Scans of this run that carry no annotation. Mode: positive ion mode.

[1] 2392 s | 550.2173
221.1020:6 222.0801:8 223.1200:7 226.9840:5 239.0430:6 240.0891:10 241.0040:7 356.4120:10 356.9201:17 383.8910:4 384.7650:100 426.8580:63 468.7891:34 510.9760:18

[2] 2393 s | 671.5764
80.9960:12 93.0510:8 95.0360:16 123.1530:9 133.0740:10 135.1001:12 149.0901:12 161.0891:9 175.0171:11 287.2060:11 313.1911:8 369.3451:12 395.3000:9 671.5690:100

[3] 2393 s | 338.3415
54.9560:33 56.9910:100 68.9471:39 71.0620:37 97.0320:30 100.1340:45 102.0061:28 182.1010:30 209.1941:37 210.1670:73 227.2400:52 249.1411:40 284.2290:28 326.2260:26

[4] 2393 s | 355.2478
57.0081:26 72.9211:67 91.0070:60 123.0720:9 147.0681:8 149.0040:8 165.1221:12 193.1220:7 220.9971:9 249.1460:31 267.1920:21 268.8490:8 277.1310:12 284.9521:100

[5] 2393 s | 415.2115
73.0420:3 73.9610:7 85.0530:4 90.9790:5 111.0710:4 119.0751:100 120.0900:56 129.0140:5 150.9971:5 151.9311:5 202.0540:4 216.1300:5 345.0450:8 345.8911:9

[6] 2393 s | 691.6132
135.1441:11 147.1950:11 148.0110:16 149.0690:13 161.1820:9 162.0821:10 175.0710:10 203.2240:9 244.1650:9 369.3720:29 370.3590:88 371.3790:100 372.4020:40 632.0170:11

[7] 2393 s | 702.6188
68.9420:5 89.0390:5 133.0270:9 177.1850:6 184.0720:100 184.9561:8 229.1470:6 369.3571:20 371.1100:5 394.1980:5 536.9561:9 578.6680:11 633.6150:5 684.4711:7

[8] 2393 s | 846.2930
149.0920:14 166.9801:14 184.1920:19 221.0600:54 224.9221:81 239.0520:100 286.1480:21 295.0440:38 299.0310:27 322.8441:11 369.0840:28 551.6580:11 558.2281:11 577.4910:10

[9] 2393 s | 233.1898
56.9821:100 59.0030:29 81.0131:29 95.1021:49 105.0021:34 107.0190:53 121.1100:55 135.0770:29 149.1050:50 162.9410:37 177.0160:84 178.0830:40 191.0241:39 215.1420:40

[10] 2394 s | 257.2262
56.9721:55 69.0090:41 80.9720:46 83.1100:38 95.0730:100 107.9920:43 108.9420:55 121.0880:42 133.1310:55 135.0910:41 146.9971:64 161.1581:62 175.0790:44 201.1490:50

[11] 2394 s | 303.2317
66.9610:25 80.9950:33 83.0750:31 99.0851:100 100.0721:35 105.1091:24 107.1460:31 121.0880:35 133.1130:25 135.1010:54 147.0770:31 149.0971:27 201.0600:35 285.2120:35

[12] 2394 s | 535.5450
71.0551:12 97.1340:11 121.1140:17 123.0000:16 149.0531:22 153.1350:10 167.0751:18 219.2481:12 237.1320:14 280.9300:18 299.0710:100 345.0431:11 414.9010:27 415.3220:15

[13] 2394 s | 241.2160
54.9070:57 56.9211:100 69.0281:87 71.0550:30 82.9690:46 85.0420:38 95.0990:25 97.0400:50 104.9690:76 121.1220:51 123.0460:24 185.1020:46 199.0681:30 223.1650:61

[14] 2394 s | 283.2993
54.9001:10 88.0780:36 142.0430:100

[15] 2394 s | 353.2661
56.9900:100 68.9550:40 70.9950:57 84.9820:57 95.1130:40 97.0931:71 99.0500:61 100.1250:44 123.1120:33 125.0460:36 177.0540:35 232.9420:34 293.3030:46 335.2270:50

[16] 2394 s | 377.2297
56.9690:12 85.0980:11 89.1240:13 105.1211:25 123.0571:13 128.9210:11 135.0851:25 173.1441:11 185.0801:17 196.0121:11 260.9600:12 335.0651:13 336.1230:100 360.1190:22

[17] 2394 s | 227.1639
54.9400:100 57.0131:3 68.9750:5 73.0390:19 83.0691:48 95.0551:4 97.0981:4 100.0650:5 109.0561:3 209.1110:5

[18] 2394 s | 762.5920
86.1180:3 184.0231:100 185.0591:21 186.0910:11 762.5831:11

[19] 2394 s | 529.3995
86.1201:7 103.1320:9 104.1370:68 133.1150:3 183.9910:100 511.4081:24

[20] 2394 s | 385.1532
90.9780:24 148.9750:19 150.9680:16 220.9750:20 223.0040:41 225.1200:63 225.9900:24 226.9660:100 239.0890:30 241.0690:52 297.0000:17 298.9930:17 300.9160:30 358.7400:40

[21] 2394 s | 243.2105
54.9910:56 56.9550:100 81.0340:65 95.0980:88 102.0441:51 107.0630:49 109.1220:67 121.0320:71 123.0671:49 147.0620:95 149.0661:68 159.0460:47 161.1290:78 187.1420:79

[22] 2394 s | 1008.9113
81.1040:26 97.1120:28 109.0951:26 111.0910:36 123.1030:37 161.0700:22 184.1300:36 243.2860:30 257.2880:24 292.0181:21 303.1760:38 321.1880:33 369.3411:100 627.5110:21

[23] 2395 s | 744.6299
74.0110:16 184.0361:100 286.3150:13 605.5980:4

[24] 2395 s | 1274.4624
104.1100:44 356.8720:31 357.7791:70 384.9290:38 455.9000:78 496.7410:70 498.0240:62 512.7640:38 525.9550:44 539.9100:35 620.9141:35 621.8790:100 628.4700:30 967.2310:49

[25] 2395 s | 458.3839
73.9190:8 87.9961:29 109.1000:14 127.1401:100 181.1940:36 184.9500:9 197.0370:9 198.9951:30 203.0550:62 308.2191:43 315.0511:8 341.9530:8 356.8181:7 423.1820:10

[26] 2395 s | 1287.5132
135.1390:18 149.1600:16 161.0810:24 187.1270:18 217.0580:20 356.7661:100 369.4060:30 398.6510:15 468.8260:21 469.3200:27 474.7971:25 482.6900:26 569.0200:14 572.0610:20

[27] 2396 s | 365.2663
56.9640:38 69.1021:26 88.0430:43 94.9530:29 109.1221:37 111.1190:30 123.1261:69 187.0400:24 197.1571:51 291.1400:34 305.2070:34 306.9711:28 309.1010:27 347.2251:100

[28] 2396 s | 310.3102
56.9520:34 58.9250:50 59.9861:19 69.0091:21 83.0410:24 97.0950:51 101.0231:100 109.0421:14 121.1260:13 123.1420:14 135.1530:14 265.1561:17 275.2831:19 293.1870:20

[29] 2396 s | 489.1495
72.9831:10 73.9210:18 91.0190:27 105.0201:100 122.9970:57 289.2121:10 327.3011:12 328.2561:12 353.2450:12 392.8641:13 400.8470:11 411.2350:62 419.0200:42 471.4190:12

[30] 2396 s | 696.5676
297.0121:28 311.3100:51 326.1260:93 327.2030:59 415.4490:25 428.7180:32 470.8571:41 512.1730:25 512.9610:100 527.9660:79 554.9351:61 555.2610:35 586.9860:36 678.1371:29

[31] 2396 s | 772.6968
184.0350:100 184.9921:9 314.3240:54 355.7330:6 383.7530:8 425.8610:6 440.6570:6 467.7320:10 509.8840:20 513.8800:11 541.8080:9 551.9330:7 605.0441:9 715.0770:12

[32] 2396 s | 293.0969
56.9090:14 58.9840:14 83.0250:6 95.0110:7 123.0321:100 135.0640:7 149.0020:26 162.9620:7 181.0870:6 192.9970:6 197.0690:13 209.0070:7 237.1530:7 275.1610:11

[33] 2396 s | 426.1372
58.9831:7 71.0790:5 101.0980:12 210.0140:4 227.1141:7 228.8960:15 229.2730:5 270.9960:11 349.2200:5 355.7711:100 357.8110:8 369.8290:6 384.0150:17 409.1520:6

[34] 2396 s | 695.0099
72.9170:9 148.9500:35 167.0610:17 221.0690:82 225.0011:95 227.0110:10 239.1190:100 280.9800:13 295.0060:60 298.9271:70 369.1310:53 513.8490:10 528.8231:10 555.9730:24

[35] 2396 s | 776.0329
356.7990:16 384.7940:40 426.8741:45 441.8630:17 468.9260:47 483.9330:32 510.9030:100 514.8110:48 542.9180:48 552.9800:16 578.9871:51 591.9390:26 606.0030:34 716.0530:49

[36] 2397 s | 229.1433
55.0210:17 56.9631:9 69.0590:32 82.9721:10 88.0910:15 95.0970:14 97.0440:7 100.0530:100 108.0270:9 109.0991:8 114.1490:19 115.1150:19 147.1720:6 150.9520:10

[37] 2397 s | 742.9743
184.0900:49 383.8661:20 411.6870:47 426.6700:25 452.8830:15 453.8680:33 468.8860:51 495.8051:53 509.8191:12 510.8811:97 525.0060:26 537.8821:90 577.7211:13 619.9190:100

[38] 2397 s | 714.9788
355.7630:39 383.7701:100 398.8870:38 399.7530:31 425.8100:96 440.8140:51 467.8411:79 482.8231:43 509.9231:100 513.8381:44 541.8831:47 563.8870:30 577.9971:76 604.9910:61

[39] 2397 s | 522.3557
56.9450:7 68.9640:7 86.0470:9 104.1060:64 109.0100:9 184.0520:100 186.0030:9 285.2881:9 291.6841:6 359.0261:16 359.9211:8 449.9990:8 468.3661:6 504.4171:25

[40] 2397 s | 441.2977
98.9621:100 102.1180:4 159.0300:6 181.0130:5 352.1490:38 381.2680:9 385.3351:4

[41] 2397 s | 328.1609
57.0541:12 68.9640:6 73.0201:7 83.0970:5 84.9290:6 91.0430:9 98.9120:20 111.0930:7 175.1091:7 221.1131:100 225.0220:40 234.1490:8 239.0421:96 252.0590:8

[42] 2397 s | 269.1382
54.9700:34 57.0191:48 71.0361:25 83.0620:27 88.1090:10 95.0450:14 98.9951:100 100.0490:54 123.0570:10 154.1660:15 158.1070:42 168.1651:18 200.2140:11 252.0621:14

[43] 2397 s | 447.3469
56.9750:20 85.0421:25 91.1031:17 99.0050:10 149.0460:100 150.0360:43 151.0951:13 166.9090:23 199.1360:12 225.1011:12 344.0310:20 359.8651:14 361.0910:19 362.0100:47

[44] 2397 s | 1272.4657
104.9620:84 201.2050:35 355.9290:32 410.6980:28 411.6911:45 426.7930:34 495.7160:49 496.0770:41 498.4760:28 524.8480:28 537.7380:45 546.9910:34 619.0650:96 619.8330:100

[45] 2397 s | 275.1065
57.0251:13 95.1050:17 105.0270:100 109.0571:12 121.1150:16 123.0360:27 147.0061:12 148.9740:18 196.9980:31 199.0360:11 201.1190:11 215.0640:14 217.1430:11 257.1041:24

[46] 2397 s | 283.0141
54.8980:10 88.0451:35 142.0981:100

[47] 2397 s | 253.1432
56.9400:84 69.0360:36 71.0400:30 83.0840:40 95.1020:47 97.1070:30 98.9791:87 109.0540:48 123.0900:42 141.0081:94 150.9971:35 179.1120:29 197.0760:100 235.1801:35

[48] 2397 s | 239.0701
57.0090:54 58.9571:23 69.0571:22 72.9360:37 81.1160:15 89.0900:38 91.0820:83 95.0610:28 105.0430:46 109.0630:21 123.0890:25 133.0600:22 162.9920:15 221.0920:100

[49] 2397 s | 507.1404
101.9921:9 123.0300:100 353.7321:41 354.2111:15 380.6520:7 381.7800:93 382.3720:8 412.0581:20 423.9630:34 466.0081:12 472.2450:11 472.8660:8 479.7400:9 490.1950:9

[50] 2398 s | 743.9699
355.1670:13 356.7391:13 384.8130:17 400.0871:12 412.7310:34 427.6700:26 454.6790:42 469.7030:25 496.9060:63 511.9010:85 538.8610:100 539.2720:12 578.9031:12 620.9160:98

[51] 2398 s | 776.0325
358.7610:21 386.6681:43 428.7550:72 470.8481:51 485.7200:22 512.8630:100 516.8860:62 544.9100:43 554.9990:27 565.9051:22 580.8590:50 608.0250:54 717.8401:39 718.1920:34

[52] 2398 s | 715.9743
356.7360:42 384.7170:98 400.6520:21 426.8640:79 441.6570:25 468.8700:75 483.8410:30 510.9290:100 514.7551:40 542.8700:38 564.8311:19 578.9841:65 591.9890:25 606.1230:52

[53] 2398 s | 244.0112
54.9841:90 57.0260:6 73.0150:25 81.0751:5 83.0240:100 109.1170:8 114.0670:5 121.0131:6 159.9811:18 169.9491:6 180.1251:9 188.0851:10 215.8770:5 226.1890:13

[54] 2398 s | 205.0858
54.9641:26 86.8800:18 88.0470:21 96.0310:14 104.9700:18 132.1740:19 132.9291:16 135.1061:19 135.9710:19 148.9190:33 149.9780:100 160.0541:20 178.0980:32 188.1160:62

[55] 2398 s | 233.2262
56.9880:100 59.0100:32 69.0620:28 104.9690:35 107.0441:31 121.1370:38 135.0770:25 148.9161:34 159.0511:38 162.9590:25 177.0840:65 178.0530:29 205.0640:25 215.0981:33

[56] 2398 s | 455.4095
71.0480:13 94.9880:9 101.0010:9 109.1010:14 111.0320:17 149.0590:29 167.0740:22 185.1940:14 231.1380:90 354.8610:9 357.9940:13 385.8711:24 413.7320:10 455.4150:100

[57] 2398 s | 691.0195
369.3700:50 370.3400:73 370.7050:17 371.3940:100 399.8240:17 422.9970:26 464.7660:21 469.9911:21 507.0260:41 507.6730:19 521.8970:57 548.9960:97 553.9220:21 580.8500:30

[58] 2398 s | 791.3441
86.0140:5 123.1190:3 184.0831:100 264.2730:4 314.2870:21 315.2570:52 493.3810:6 519.3520:3 521.3561:9 547.7340:3 549.5120:5 609.4680:4 733.5090:3 775.3790:21

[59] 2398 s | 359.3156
54.9551:6 56.9790:16 71.0870:10 81.0131:12 83.0620:6 85.0500:10 94.9880:14 96.9861:9 99.1190:100 99.9270:49 123.0801:12 177.0140:8 270.1151:15 341.3380:20

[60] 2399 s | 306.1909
68.9970:8 72.9310:18 88.0211:36 99.0281:100 107.0901:7 192.1960:9 221.9021:8 227.1871:13 228.8530:7 242.2310:10 246.2490:9 260.2990:11 263.8221:8 287.9481:18

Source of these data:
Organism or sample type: Homo sapiens
Acquired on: Orbitrap Eclipse
Sample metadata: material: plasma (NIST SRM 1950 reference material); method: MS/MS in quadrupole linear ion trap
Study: Maximizing MS/MS Acquisition for Lipidomics Using Capillary Separation and Orbitrap Tribrid Mass Spectrometer
